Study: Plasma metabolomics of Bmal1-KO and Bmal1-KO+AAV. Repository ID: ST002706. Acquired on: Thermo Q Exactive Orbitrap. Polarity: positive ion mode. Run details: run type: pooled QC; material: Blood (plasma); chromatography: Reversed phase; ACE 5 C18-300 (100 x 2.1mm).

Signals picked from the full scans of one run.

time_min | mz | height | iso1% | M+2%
6.70 | 242.081 | 1.3e5 | - | -
6.71 | 133.086 | 4.3e4 | - | -
6.72 | 117.139 | 6.6e4 | - | -
6.72 | 134.045 | 1.1e5 | - | -
6.72 | 212.149 | 3.6e4 | - | -
6.72 | 122.547 | 2.5e5 | - | -
6.74 | 224.110 | 1.8e5 | 17 | -
6.75 | 219.098 | 1.7e5 | - | -
6.75 | 100.076 | 8.0e4 | - | -
6.75 | 208.100 | 2.0e5 | 10 | -
6.75 | 246.055 | 5.1e4 | - | -
6.77 | 266.105 | 3.1e5 | 12 | -
6.77 | 90.967 | 2.7e5 | - | -
6.77 | 108.978 | 2.2e5 | - | -
6.77 | 248.957 | 4.2e4 | - | -
6.77 | 186.185 | 3.3e4 | - | -
6.85 | 247.166 | 3.7e5 | 13 | -
6.85 | 266.105 | 4.3e4 | - | -
6.86 | 108.518 | 7.0e4 | - | -
6.86 | 100.510 | 1.7e5 | - | -
6.86 | 98.014 | 8.7e4 | - | -
6.87 | 124.087 | 1.4e5 | - | -
6.89 | 269.061 | 8.9e4 | - | -
6.89 | 136.042 | 7.3e4 | - | -
6.89 | 169.977 | 5.2e4 | - | -
6.90 | 240.105 | 1.4e5 | 15 | -
6.90 | 238.093 | 4.7e4 | - | -
6.91 | 381.119 | 1.0e5 | 16 | -
6.91 | 210.112 | 1.6e5 | 12 | -
6.93 | 180.159 | 3.1e5 | 7 | -
6.93 | 199.987 | 2.6e5 | 6 | -
6.93 | 199.029 | 4.6e4 | - | -
6.93 | 152.128 | 4.3e4 | - | -
6.93 | 171.034 | 3.9e4 | - | -
6.93 | 173.030 | 3.8e4 | - | -
6.93 | 130.086 | 3.5e4 | - | -
6.95 | 226.107 | 3.8e4 | - | -
6.97 | 111.039 | 2.1e5 | - | -
6.97 | 122.547 | 6.8e4 | - | -
6.98 | 224.110 | 1.7e5 | 12 | -
